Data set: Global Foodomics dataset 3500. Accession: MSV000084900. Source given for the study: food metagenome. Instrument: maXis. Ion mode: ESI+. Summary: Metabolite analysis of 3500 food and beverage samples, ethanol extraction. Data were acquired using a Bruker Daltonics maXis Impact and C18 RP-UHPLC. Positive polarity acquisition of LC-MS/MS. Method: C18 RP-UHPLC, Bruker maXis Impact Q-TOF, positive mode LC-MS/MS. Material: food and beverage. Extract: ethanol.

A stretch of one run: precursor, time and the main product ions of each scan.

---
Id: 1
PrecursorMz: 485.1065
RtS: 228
ions:
- [86.0951, 86]
- [119.0500, 36]
- [120.0801, 117]
- [129.1030, 142]
- [136.0725, 124]
- [147.0418, 999]
- [148.0457, 146]
- [201.0548, 37]
- [217.0811, 43]
- [229.1138, 34]
- [257.0462, 53]
- [289.0690, 36]
- [307.0878, 52]
- [333.0537, 74]
- [425.0346, 43]

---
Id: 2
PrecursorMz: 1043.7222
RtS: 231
ions:
- [70.0644, 80]
- [117.0663, 54]
- [127.0857, 104]
- [136.0740, 999]
- [137.0761, 58]
- [141.1021, 62]
- [145.0592, 150]
- [155.0812, 101]
- [169.0955, 143]
- [187.0701, 69]
- [193.0945, 55]
- [226.1157, 135]
- [347.0757, 118]
- [363.0589, 61]
- [709.1307, 66]
- [959.0314, 56]
- [989.0244, 66]
- [990.0248, 59]
- [1033.7286, 77]
- [1034.0283, 55]
- [1034.3903, 99]
- [1043.7177, 515]

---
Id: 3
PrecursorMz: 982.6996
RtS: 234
ions:
- [70.0643, 72]
- [120.0789, 171]
- [129.0639, 117]
- [136.0739, 999]
- [137.0766, 93]
- [141.0997, 82]
- [155.0799, 119]
- [212.1016, 101]
- [226.1161, 85]
- [240.0967, 353]
- [262.1190, 76]
- [297.1180, 500]
- [340.1628, 73]
- [368.1562, 84]
- [973.3647, 121]
- [973.6997, 92]
- [974.0358, 100]
- [976.6906, 138]
- [977.0262, 152]
- [977.3568, 160]
- [977.6931, 109]
- [982.6995, 373]

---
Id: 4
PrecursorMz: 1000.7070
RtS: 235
ions:
- [120.0789, 115]
- [129.0639, 88]
- [136.0735, 999]
- [137.0771, 94]
- [141.1021, 92]
- [155.0788, 114]
- [169.0947, 108]
- [212.0998, 74]
- [226.1154, 93]
- [240.0966, 254]
- [297.1179, 461]
- [633.1422, 74]
- [976.0273, 65]
- [991.0411, 88]
- [991.3739, 140]
- [991.7070, 134]
- [994.6973, 139]
- [995.0307, 193]
- [995.3663, 152]
- [995.6961, 77]
- [996.0372, 68]
- [1000.7079, 456]

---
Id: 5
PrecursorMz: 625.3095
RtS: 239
ions:
- [120.0791, 48]
- [199.1173, 27]
- [393.9698, 26]
- [413.9746, 22]
- [455.9857, 20]
- [475.9915, 31]
- [477.9884, 53]
- [540.0053, 126]
- [541.0059, 25]
- [558.0153, 44]
- [622.0284, 999]
- [623.0322, 274]
- [625.3088, 189]

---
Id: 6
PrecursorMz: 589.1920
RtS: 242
ions:
- [86.0949, 256]
- [137.0577, 999]
- [138.0596, 105]
- [161.0583, 314]
- [175.0740, 401]
- [177.0527, 129]
- [187.0739, 190]
- [197.0895, 435]
- [199.1805, 68]
- [215.1001, 170]
- [251.1051, 253]
- [261.1424, 146]
- [263.1040, 77]
- [279.1017, 423]
- [280.1034, 90]
- [291.0998, 250]
- [292.1061, 111]
- [300.1916, 175]
- [311.1259, 615]
- [312.1299, 154]
- [323.1267, 218]
- [328.1870, 216]

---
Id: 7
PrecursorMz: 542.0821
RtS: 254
ions:
- [86.0953, 37]
- [129.0996, 58]
- [136.0719, 45]
- [141.1015, 61]
- [159.0908, 82]
- [289.0318, 34]
- [297.0423, 41]
- [314.0415, 65]
- [331.0441, 65]
- [332.0503, 124]
- [347.0747, 999]
- [348.0785, 195]
- [369.0576, 130]
- [385.0211, 78]
- [403.0330, 223]
- [404.0411, 42]
- [421.0433, 307]
- [422.0465, 50]
- [439.0540, 285]
- [440.0587, 61]
- [463.0547, 35]
- [523.1109, 40]

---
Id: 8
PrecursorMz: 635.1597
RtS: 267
ions:
- [110.0684, 48]
- [120.0792, 45]
- [129.1003, 91]
- [159.0892, 127]
- [215.1360, 71]
- [270.1023, 43]
- [347.0755, 49]
- [359.0761, 999]
- [360.0774, 210]
- [361.0818, 86]
- [459.1291, 66]
- [535.1054, 182]
- [633.3509, 82]
- [635.1547, 47]

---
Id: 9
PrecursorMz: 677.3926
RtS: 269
ions:
- [159.0899, 91]
- [166.0837, 225]
- [204.0638, 328]
- [285.1197, 117]
- [303.1307, 268]
- [323.1009, 95]
- [325.1167, 360]
- [326.1186, 86]
- [357.1422, 120]
- [415.1505, 144]
- [456.1550, 85]
- [462.1657, 287]
- [474.1635, 961]
- [475.1683, 226]
- [506.1899, 111]
- [585.2307, 169]
- [586.2288, 80]
- [609.2307, 85]
- [627.2462, 999]
- [628.2480, 368]
- [629.2554, 90]
- [659.2658, 105]

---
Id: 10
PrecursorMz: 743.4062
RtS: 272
ions:
- [70.0626, 33]
- [86.0974, 31]
- [120.0806, 28]
- [129.1010, 124]
- [133.0838, 77]
- [136.0747, 57]
- [143.1171, 33]
- [155.0711, 44]
- [183.1479, 33]
- [305.1546, 32]
- [393.2055, 28]
- [481.2601, 50]
- [525.2869, 34]
- [569.3133, 41]
- [740.3969, 207]
- [740.8947, 158]
- [741.4022, 67]
- [743.4048, 999]

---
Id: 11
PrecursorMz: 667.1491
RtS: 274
ions:
- [86.0951, 61]
- [129.1025, 39]
- [136.0744, 57]
- [188.0655, 93]
- [196.0942, 141]
- [197.0991, 41]
- [328.1704, 36]
- [343.1610, 999]
- [344.1640, 635]
- [345.0590, 617]
- [345.1704, 127]
- [346.0616, 113]
- [359.0853, 41]
- [373.0931, 72]
- [395.0722, 103]
- [495.1280, 34]
- [622.0347, 94]
- [667.1537, 31]

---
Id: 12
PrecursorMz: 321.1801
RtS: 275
ions:
- [86.0951, 611]
- [98.9734, 95]
- [110.9736, 50]
- [120.0789, 999]
- [128.1059, 403]
- [128.9858, 55]
- [129.1104, 67]
- [144.9797, 37]
- [166.0840, 300]
- [167.0874, 39]
- [170.9938, 82]
- [203.0078, 41]
- [210.0117, 58]
- [219.0208, 71]
- [273.0394, 50]
- [301.0379, 59]
- [302.0384, 51]

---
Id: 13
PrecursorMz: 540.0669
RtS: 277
ions:
- [330.0358, 213]
- [331.0418, 31]
- [345.0585, 999]
- [346.0619, 197]
- [347.0704, 38]
- [361.0928, 24]
- [367.0417, 82]
- [383.0082, 115]
- [384.0079, 32]
- [401.0156, 205]
- [402.0190, 50]
- [414.9950, 39]
- [419.0267, 347]
- [420.0293, 63]
- [437.0370, 265]
- [438.0415, 64]
- [461.0410, 28]
- [489.0313, 23]
- [497.0375, 32]
- [521.0879, 35]

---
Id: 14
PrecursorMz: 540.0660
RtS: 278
ions:
- [129.0996, 22]
- [330.0364, 199]
- [331.0389, 41]
- [345.0589, 999]
- [346.0631, 186]
- [347.0724, 44]
- [361.0854, 30]
- [367.0408, 129]
- [383.0097, 77]
- [384.0092, 24]
- [401.0190, 167]
- [402.0225, 27]
- [414.9956, 31]
- [419.0269, 332]
- [420.0275, 44]
- [422.0168, 24]
- [437.0389, 306]
- [438.0418, 54]
- [461.0444, 28]
- [521.0916, 22]

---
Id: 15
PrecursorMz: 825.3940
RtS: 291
ions:
- [161.1298, 186]
- [175.1465, 177]
- [177.1613, 236]
- [187.1463, 497]
- [189.1617, 356]
- [191.1769, 172]
- [201.1622, 662]
- [203.1770, 362]
- [219.1717, 598]
- [231.1730, 174]
- [235.1678, 265]
- [247.1671, 280]
- [389.3194, 218]
- [407.3298, 961]
- [408.3327, 298]
- [425.3410, 215]
- [435.3242, 623]
- [436.3292, 212]
- [453.3355, 999]
- [454.3379, 370]
- [471.3450, 509]
- [472.3497, 215]

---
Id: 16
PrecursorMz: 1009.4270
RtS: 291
ions:
- [136.0732, 15]
- [145.0477, 13]
- [149.1342, 13]
- [191.1786, 13]
- [203.1776, 31]
- [359.0169, 34]
- [407.3289, 14]
- [423.3300, 18]
- [453.3327, 18]
- [454.3371, 22]
- [471.3468, 20]
- [673.3974, 33]
- [674.3919, 18]
- [844.3473, 13]
- [844.8508, 12]
- [847.3709, 18]
- [863.3361, 40]
- [864.3347, 20]
- [889.4008, 13]
- [890.4324, 12]
- [1007.4263, 13]
- [1009.4265, 999]

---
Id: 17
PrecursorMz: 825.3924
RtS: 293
ions:
- [161.1312, 231]
- [175.1473, 209]
- [177.1618, 239]
- [187.1460, 406]
- [189.1619, 389]
- [201.1622, 650]
- [203.1779, 412]
- [217.1554, 193]
- [219.1729, 584]
- [231.1740, 218]
- [235.1673, 307]
- [247.1674, 213]
- [327.2319, 208]
- [389.3192, 216]
- [407.3317, 795]
- [408.3348, 310]
- [425.3380, 244]
- [435.3245, 667]
- [436.3291, 223]
- [453.3356, 999]
- [454.3365, 336]
- [471.3462, 547]

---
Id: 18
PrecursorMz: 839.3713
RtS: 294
ions:
- [141.0165, 196]
- [163.1459, 204]
- [177.1620, 242]
- [187.1461, 607]
- [189.1622, 386]
- [191.1406, 205]
- [191.1777, 213]
- [201.1629, 256]
- [203.1779, 646]
- [205.1574, 307]
- [247.1688, 205]
- [375.3038, 221]
- [393.3149, 903]
- [394.3178, 271]
- [395.3299, 412]
- [411.3254, 485]
- [421.3096, 542]
- [439.3205, 999]
- [440.3233, 299]
- [457.3304, 794]
- [458.3346, 294]
- [717.3480, 228]

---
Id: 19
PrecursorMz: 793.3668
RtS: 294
ions:
- [141.0163, 201]
- [149.1307, 167]
- [159.0277, 224]
- [161.1315, 239]
- [163.1450, 228]
- [175.1469, 231]
- [177.1624, 267]
- [187.1466, 694]
- [189.1624, 515]
- [191.1781, 232]
- [201.1617, 317]
- [203.1778, 335]
- [205.1567, 308]
- [247.1672, 166]
- [375.3020, 256]
- [393.3131, 999]
- [394.3159, 332]
- [395.3284, 225]
- [411.3242, 477]
- [421.3102, 398]
- [439.3216, 326]
- [457.3300, 340]

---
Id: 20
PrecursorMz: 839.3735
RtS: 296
ions:
- [173.1294, 209]
- [175.1465, 211]
- [177.1613, 208]
- [187.1460, 547]
- [189.1628, 325]
- [191.1781, 211]
- [201.1618, 228]
- [203.1778, 540]
- [205.1564, 245]
- [375.3018, 172]
- [393.3144, 766]
- [394.3183, 315]
- [395.3278, 364]
- [411.3255, 466]
- [412.3289, 178]
- [421.3089, 598]
- [422.3109, 178]
- [439.3192, 904]
- [440.3209, 305]
- [457.3313, 999]
- [458.3378, 305]
- [717.3417, 178]

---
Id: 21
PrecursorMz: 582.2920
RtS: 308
ions:
- [120.0789, 999]
- [121.0808, 65]
- [128.1018, 56]
- [156.0991, 66]
- [165.1050, 39]
- [166.0822, 61]
- [177.0978, 70]
- [200.0657, 57]
- [205.0952, 58]
- [217.0956, 127]
- [221.0932, 92]
- [223.1074, 40]
- [234.1201, 40]
- [245.0912, 40]
- [246.0760, 98]
- [262.1167, 192]
- [263.1021, 122]
- [280.1275, 187]
- [303.1703, 124]
- [360.1902, 38]
- [364.1646, 61]
- [410.1675, 83]

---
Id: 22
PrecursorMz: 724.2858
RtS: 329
ions:
- [381.1945, 999]
- [382.1967, 234]
- [383.1986, 57]
- [399.2033, 138]
- [400.2064, 65]

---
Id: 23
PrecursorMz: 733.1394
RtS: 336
ions:
- [137.0211, 55]
- [199.0334, 59]
- [295.0538, 88]
- [313.0651, 102]
- [357.0542, 128]
- [375.0665, 169]
- [381.0565, 999]
- [382.0596, 239]
- [733.1366, 228]

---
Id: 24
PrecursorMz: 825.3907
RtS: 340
ions:
- [161.1308, 155]
- [175.1459, 123]
- [187.1465, 461]
- [189.1626, 281]
- [191.1786, 238]
- [201.1619, 436]
- [203.1777, 156]
- [215.1792, 128]
- [219.1728, 372]
- [235.1681, 214]
- [247.1689, 306]
- [261.1835, 154]
- [327.2293, 122]
- [389.3203, 157]
- [407.3298, 592]
- [408.3333, 215]
- [435.3244, 458]
- [436.3239, 142]
- [453.3365, 999]
- [454.3404, 448]
- [471.3480, 411]
- [472.3482, 158]

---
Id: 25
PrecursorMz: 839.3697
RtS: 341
ions:
- [141.0170, 182]
- [173.1313, 193]
- [177.1623, 285]
- [187.1465, 731]
- [189.1621, 384]
- [201.1622, 282]
- [203.1780, 511]
- [205.1569, 375]
- [235.1684, 192]
- [247.1678, 225]
- [375.3034, 275]
- [393.3142, 999]
- [394.3177, 330]
- [395.3292, 400]
- [411.3255, 453]
- [421.3090, 735]
- [422.3113, 192]
- [439.3197, 978]
- [440.3236, 325]
- [457.3305, 905]
- [458.3336, 334]
- [717.3478, 227]

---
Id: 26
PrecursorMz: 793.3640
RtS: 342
ions:
- [141.0164, 204]
- [159.0263, 215]
- [161.1306, 194]
- [163.1450, 236]
- [175.1466, 223]
- [177.1626, 305]
- [187.1466, 722]
- [189.1618, 364]
- [191.1782, 260]
- [201.1620, 306]
- [203.1771, 353]
- [205.1571, 256]
- [375.3034, 261]
- [393.3137, 999]
- [394.3173, 357]
- [395.3306, 178]
- [411.3245, 359]
- [421.3089, 460]
- [423.3218, 167]
- [439.3187, 283]
- [457.3285, 331]
- [458.3373, 159]

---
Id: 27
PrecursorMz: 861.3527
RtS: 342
ions:
- [187.1448, 29]
- [189.1615, 23]
- [200.9965, 18]
- [201.1607, 19]
- [203.1783, 31]
- [205.1575, 18]
- [359.0208, 237]
- [360.0226, 28]
- [377.0302, 43]
- [393.3175, 46]
- [394.3168, 29]
- [411.3256, 18]
- [421.3114, 28]
- [422.3145, 22]
- [439.3205, 50]
- [440.3242, 45]
- [457.3310, 41]
- [458.3309, 32]
- [525.3168, 73]
- [717.3495, 20]
- [741.3490, 34]
- [861.3531, 999]

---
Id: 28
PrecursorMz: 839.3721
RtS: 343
ions:
- [163.1462, 237]
- [177.1622, 290]
- [187.1456, 725]
- [189.1630, 448]
- [191.1411, 186]
- [201.1605, 265]
- [203.1783, 516]
- [205.1569, 352]
- [235.1679, 227]
- [247.1661, 212]
- [375.3029, 225]
- [393.3145, 999]
- [394.3180, 338]
- [395.3290, 360]
- [411.3253, 457]
- [421.3085, 648]
- [422.3131, 200]
- [439.3203, 986]
- [440.3225, 323]
- [457.3308, 804]
- [458.3351, 344]
- [717.3474, 272]

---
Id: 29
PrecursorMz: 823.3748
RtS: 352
ions:
- [141.0163, 463]
- [159.0268, 271]
- [177.1630, 196]
- [187.1458, 218]
- [189.1618, 216]
- [203.1778, 349]
- [217.1557, 178]
- [233.1515, 197]
- [235.1678, 242]
- [247.1675, 271]
- [405.3149, 314]
- [413.3036, 274]
- [423.3247, 999]
- [424.3281, 290]
- [425.3360, 192]
- [441.3333, 449]
- [442.3392, 170]
- [451.3184, 454]
- [452.3243, 190]
- [467.3155, 174]
- [469.3307, 672]
- [470.3316, 249]

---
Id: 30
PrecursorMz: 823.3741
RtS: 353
ions:
- [141.0163, 410]
- [159.0271, 246]
- [177.0375, 147]
- [177.1623, 189]
- [187.1468, 206]
- [189.1609, 339]
- [191.1776, 180]
- [201.1617, 191]
- [203.1776, 404]
- [217.1578, 134]
- [221.1510, 151]
- [235.1678, 302]
- [247.1677, 217]
- [405.3130, 397]
- [413.3053, 281]
- [423.3260, 999]
- [424.3286, 278]
- [425.3380, 199]
- [441.3336, 404]
- [451.3200, 342]
- [469.3304, 540]
- [470.3333, 247]
